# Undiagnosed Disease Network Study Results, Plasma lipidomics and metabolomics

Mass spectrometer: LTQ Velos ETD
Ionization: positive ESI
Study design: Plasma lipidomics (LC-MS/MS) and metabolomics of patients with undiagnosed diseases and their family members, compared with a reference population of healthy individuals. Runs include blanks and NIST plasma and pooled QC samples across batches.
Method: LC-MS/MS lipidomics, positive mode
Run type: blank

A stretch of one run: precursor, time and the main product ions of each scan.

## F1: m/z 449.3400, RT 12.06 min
Mass	abundance
177.0682	100
109.1012	93
95.0852	85
247.1370	75
97.0643	74
211.1555	59
259.9066	57

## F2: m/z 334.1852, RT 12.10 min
Mass	abundance
317.2249	100
149.0335	65
171.0773	64
115.0095	58
101.0855	52
97.0806	49
316.2791	44
169.0975	43
167.0675	43
113.0341	38

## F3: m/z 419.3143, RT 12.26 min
Mass	abundance
275.1057	100
127.0068	96
293.1111	56
85.0743	33
148.9603	27
289.0554	18
261.0136	18
71.0857	14
113.0304	13
141.0560	12

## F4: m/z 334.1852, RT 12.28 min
Mass	abundance
317.2062	100
316.1630	54
97.0523	47
101.1077	46
170.9935	41
299.3020	33
115.0246	29
149.0149	28
113.0289	28
168.9788	26

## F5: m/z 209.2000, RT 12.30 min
Mass	abundance
191.0530	100
166.9757	49
149.0260	39
163.1814	10
135.0659	10
173.1027	9
177.0873	9
181.1115	9
152.1278	7
153.1148	6

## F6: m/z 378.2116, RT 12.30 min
Mass	abundance
97.0647	100
99.0439	97
360.2795	82
360.1103	78
141.0907	67
262.8712	58
155.8430	58
338.6852	57
101.0583	56
330.0724	53

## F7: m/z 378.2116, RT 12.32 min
Mass	abundance
360.3271	100
361.2455	73
99.0656	46
156.9086	39
318.2320	33
343.3138	32
97.0705	29
110.9903	29
123.0260	28
248.1456	28

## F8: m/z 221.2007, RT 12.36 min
Mass	abundance
203.0781	100
175.0099	22
161.0508	20
179.0623	17
193.1380	13
163.1477	10
165.0862	6
107.1157	5
150.0855	5
189.1144	5

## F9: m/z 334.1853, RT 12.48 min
Mass	abundance
317.1465	100
316.2112	44
97.0441	41
115.0069	33
299.1664	30
101.0618	29
169.0209	29
171.0493	27
112.9604	24
123.0238	22

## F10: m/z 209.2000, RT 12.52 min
Mass	abundance
191.0161	100
148.9526	39
167.0257	38
163.0901	15
151.0797	15
152.1010	12
181.0687	10
182.1867	10
177.0893	9
153.1981	7

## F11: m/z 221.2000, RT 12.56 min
Mass	abundance
203.0873	100
179.1345	22
175.1166	21
163.0729	14
161.1941	8
204.1428	6
136.1663	6
113.1021	5
121.1127	5
111.1093	5

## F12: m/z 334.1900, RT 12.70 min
Mass	abundance
317.1520	100
316.2161	65
169.1212	43
149.0518	43
171.1193	37
101.0498	37
109.1262	36
112.9676	35
167.1395	34
99.0005	33

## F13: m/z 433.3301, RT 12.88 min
Mass	abundance
141.0577	100
127.0420	99
275.1728	76
289.0939	75
85.0694	69
293.2101	55
307.1786	53
149.0059	16
415.2589	12
416.3551	11

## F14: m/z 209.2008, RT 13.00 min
Mass	abundance
191.0271	100
148.9740	46
167.0547	36
151.1405	18
152.1169	12
147.0448	10
162.9950	9
135.1229	9
181.1846	8
113.0590	7

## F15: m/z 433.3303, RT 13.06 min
Mass	abundance
141.0379	100
127.0178	91
289.0780	85
275.0836	84
85.0751	59
293.1235	49
307.1556	41
99.0498	24
148.9612	13
415.2950	10

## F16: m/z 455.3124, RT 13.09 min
Mass	abundance
437.3092	100
315.1649	81
395.2536	66
329.1562	47
325.2450	41
438.3705	24
413.2194	22
397.2243	19
267.2214	18
381.3261	17

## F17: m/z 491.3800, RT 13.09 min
Mass	abundance
371.1630	100
458.3190	91
164.9204	80
133.0857	68
491.3803	51
113.1229	22
131.8383	21
203.8416	21
428.9196	20
119.9942	19

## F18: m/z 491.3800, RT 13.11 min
Mass	abundance
270.2423	100
473.4761	99
474.4292	38
433.3466	25
458.4249	23
482.8613	20
483.5320	19
472.4803	18
431.3756	17
455.3940	17

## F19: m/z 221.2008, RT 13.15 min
Mass	abundance
203.1348	100
175.1318	26
161.1127	23
179.1648	20
193.2317	12
163.1540	11
204.1276	11
150.9631	10
139.1050	6
164.8280	5

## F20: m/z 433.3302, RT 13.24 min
Mass	abundance
141.0745	100
127.0549	99
289.0874	94
275.1151	92
85.0793	64
293.1585	42
307.2041	38
99.0665	29
148.9859	22
415.2855	6

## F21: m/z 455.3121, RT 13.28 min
Mass	abundance
455.3126	100
437.0904	12
329.1756	10
395.3504	8
315.2341	8
325.2246	5
438.2912	4
267.0728	3
209.0830	3
367.1543	2

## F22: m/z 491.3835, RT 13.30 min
Mass	abundance
473.3865	100
270.2504	78
482.8328	40
474.4174	26
403.3890	17
433.2488	17
431.2152	16
371.1758	13
458.4946	12
483.4662	12

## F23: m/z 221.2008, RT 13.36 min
Mass	abundance
203.1792	100
163.1711	28
175.1691	24
179.1364	16
193.0963	16
204.1292	15
165.1314	14
147.1202	12
133.0291	11
111.0487	6

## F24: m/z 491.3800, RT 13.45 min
Mass	abundance
371.1621	100
491.3799	80
458.3167	66
164.9203	61
133.0858	51
393.0189	25
109.1004	24
269.1382	21
111.0240	20
97.0994	19

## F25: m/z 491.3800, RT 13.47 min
Mass	abundance
473.3646	100
270.2350	72
482.8863	37
474.2706	34
433.3322	28
431.2537	26
458.3184	19
455.3513	16
456.4115	16
445.3987	13

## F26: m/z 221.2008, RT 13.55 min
Mass	abundance
203.0937	100
175.0995	33
161.1352	25
179.0298	13
185.2141	10
150.1310	9
159.1271	8
193.1426	8
163.1284	7
204.0086	7

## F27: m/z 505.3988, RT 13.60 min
Mass	abundance
496.8832	100
487.4135	98
497.5125	28
488.3597	24
447.3584	20
470.2647	16
445.3700	14
471.3121	13
423.2893	10
370.9949	10

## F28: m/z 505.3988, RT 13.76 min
Mass	abundance
497.0425	100
487.3210	80
447.1098	25
445.3181	15
417.1945	14
283.1069	12
488.2630	11
469.2883	10
459.2105	10
329.2628	9

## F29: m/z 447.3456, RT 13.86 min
Mass	abundance
141.0302	100
308.1795	83
290.1492	59
142.0447	53
307.1600	52
85.0852	44
289.2681	42
99.0362	26
100.1203	11
148.9771	9

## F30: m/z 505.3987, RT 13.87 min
Mass	abundance
497.0107	100
487.4512	72
445.1671	20
488.2863	19
447.2062	13
469.3919	11
417.2644	11
420.1253	9
463.3165	9
470.2576	8

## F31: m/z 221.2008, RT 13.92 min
Mass	abundance
203.1088	100
193.1469	25
163.1382	18
165.1190	14
179.1217	13
161.0945	12
204.1278	9
175.1389	8
147.0944	8
151.1344	7

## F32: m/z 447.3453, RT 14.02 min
Mass	abundance
141.0539	100
308.2048	65
290.1718	54
142.0648	40
85.0717	39
289.2283	35
307.2059	31
99.1376	29
148.9289	8
100.1211	8

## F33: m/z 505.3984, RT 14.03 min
Mass	abundance
497.0747	100
487.3986	57
445.1733	28
488.3408	26
447.3188	19
469.3033	13
420.1346	9
448.3461	9
461.2710	9
329.2043	8

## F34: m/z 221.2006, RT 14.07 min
Mass	abundance
203.0993	100
175.1566	22
193.1041	21
161.0891	17
163.0666	15
179.1768	13
159.0993	10
123.0938	10
136.0102	9
194.0103	8

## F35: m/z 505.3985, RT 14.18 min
Mass	abundance
487.4005	100
497.0512	81
488.1653	23
447.1024	13
445.0458	12
459.5134	11
420.1343	11
425.2351	10
429.1469	10
345.1071	10

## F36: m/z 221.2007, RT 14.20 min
Mass	abundance
203.1013	100
175.1387	39
179.2278	27
161.0728	26
193.1305	19
177.1055	17
204.2057	16
163.2000	11
189.0834	10
113.0365	10

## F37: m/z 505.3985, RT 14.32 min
Mass	abundance
496.8796	100
487.5246	87
417.4907	21
311.2291	20
497.4917	19
469.2589	19
486.8934	17
445.1726	15
420.3122	12
425.3045	12

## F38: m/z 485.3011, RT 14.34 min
Mass	abundance
467.2198	100
425.2825	46
468.4113	25
427.3390	17
195.0989	12
283.2492	11
267.2564	11
325.1755	11
397.3067	11
424.1979	11

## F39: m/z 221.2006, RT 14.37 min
Mass	abundance
203.1510	100
178.9720	28
163.1270	18
174.9733	15
193.1070	12
164.1180	9
204.2615	9
125.1251	8
165.1145	8
110.9612	7

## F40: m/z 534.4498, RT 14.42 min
Mass	abundance
517.4615	100
516.5807	62
474.3970	30
498.5107	26
476.3292	26
447.4567	17
499.3135	16
449.2728	15
475.4723	15
501.0039	15

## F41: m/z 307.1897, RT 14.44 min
Mass	abundance
149.0059	100
167.0129	30
141.0749	24
289.1502	23
85.1185	20
99.0753	7
247.3025	2
271.2604	2
265.2318	2
261.2589	2

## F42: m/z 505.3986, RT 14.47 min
Mass	abundance
497.0055	100
487.5049	80
445.3149	25
446.4560	16
233.1007	15
488.4482	14
171.1757	13
373.3747	13
299.2966	12
447.9596	11

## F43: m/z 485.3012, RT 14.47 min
Mass	abundance
181.0843	100
123.0418	74
195.0999	68
164.9202	60
353.1908	58
330.1736	48
211.0935	47
237.1106	42
325.1616	41
133.0862	41

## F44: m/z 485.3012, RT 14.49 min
Mass	abundance
467.2025	100
425.3134	54
468.3204	31
476.2392	20
411.3418	19
441.1797	17
355.1997	17
359.2315	15
397.2257	15
353.2715	13

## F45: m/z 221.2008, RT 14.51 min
Mass	abundance
203.2142	100
179.2141	18
161.0718	17
163.1562	15
175.2009	14
204.1412	10
193.2215	10
125.1535	9
132.9962	6
147.1467	6

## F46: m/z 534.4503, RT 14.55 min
Mass	abundance
133.0866	100
183.0258	76
230.7921	74
313.7440	73
475.4897	72
246.2555	72
447.5378	70
164.0736	67
222.2796	64
389.0069	63

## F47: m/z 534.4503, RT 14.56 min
Mass	abundance
517.2771	100
516.4044	79
474.1708	39
499.2839	35
447.3529	25
525.2686	22
449.2885	20
475.3694	20
329.2458	20
498.4072	18

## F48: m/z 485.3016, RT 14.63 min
Mass	abundance
467.4372	100
425.1924	48
468.3042	44
427.1567	33
355.2449	32
397.3169	30
466.3114	27
476.1764	23
450.3651	21
411.0715	21

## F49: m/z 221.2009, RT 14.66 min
Mass	abundance
203.1100	100
175.1673	49
163.1157	42
179.1213	41
161.0871	26
137.0610	22
193.1898	20
204.0266	17
177.1442	16
121.0922	15

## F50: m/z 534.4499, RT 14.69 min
Mass	abundance
123.0807	100
317.6891	89
172.9653	88
221.2074	86
470.4611	85
292.7603	80
388.0369	79
194.1647	75

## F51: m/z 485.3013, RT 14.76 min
Mass	abundance
330.1769	100
344.1880	97
123.0415	93
181.0828	92
329.1728	89
353.1955	80
195.0995	69
164.9211	68
223.0927	65
209.0770	58

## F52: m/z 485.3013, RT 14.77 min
Mass	abundance
467.4760	100
425.2826	54
466.6710	32
355.3980	27
468.4641	26
397.2212	25
427.2572	24
476.9971	18
239.1814	16
424.3136	16

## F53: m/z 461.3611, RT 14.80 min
Mass	abundance
307.2053	100
321.2358	90
141.0627	90
289.0923	64
99.0523	52
155.0323	52
303.1101	47
85.0737	47
148.9668	20
167.0219	17

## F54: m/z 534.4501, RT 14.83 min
Mass	abundance
516.6036	100
517.4695	63
499.3117	34
447.2816	30
525.2381	28
476.4437	23
475.3036	22
473.9339	18
449.0027	18
445.3337	17

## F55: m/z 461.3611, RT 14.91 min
Mass	abundance
141.0052	100
307.1755	99
321.1607	94
289.1578	62
303.0817	58
99.0289	55
85.0608	53
155.0238	51
148.9268	18
83.0787	14

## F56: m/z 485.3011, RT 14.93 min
Mass	abundance
467.3642	100
466.4555	40
427.2473	38
425.3197	37
353.2072	22
468.4114	22
369.2513	19
359.3228	17
295.1909	16
355.2839	15

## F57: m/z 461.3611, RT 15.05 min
Mass	abundance
307.1870	100
141.0533	96
289.1006	81
321.2434	79
303.1231	63
99.0576	61
85.0824	59
155.1360	51
148.9636	19
166.9910	12

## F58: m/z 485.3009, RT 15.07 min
Mass	abundance
467.3699	100
425.2850	53
468.3786	30
353.1625	27
411.3092	26
359.2918	26
329.2596	24
344.3596	24
476.8747	24
397.2714	23

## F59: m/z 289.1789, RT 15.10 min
Mass	abundance
271.2852	100
243.1567	44
257.1937	34
229.1169	31
272.2890	30
225.1537	24
137.0406	16
230.2779	15
213.0334	15
165.0903	13

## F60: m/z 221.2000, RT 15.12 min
Mass	abundance
203.1311	100
179.0582	23
204.0752	19
163.1180	18
161.1535	12
175.1526	11
177.1489	10
111.0882	9
125.0590	9
109.0498	8
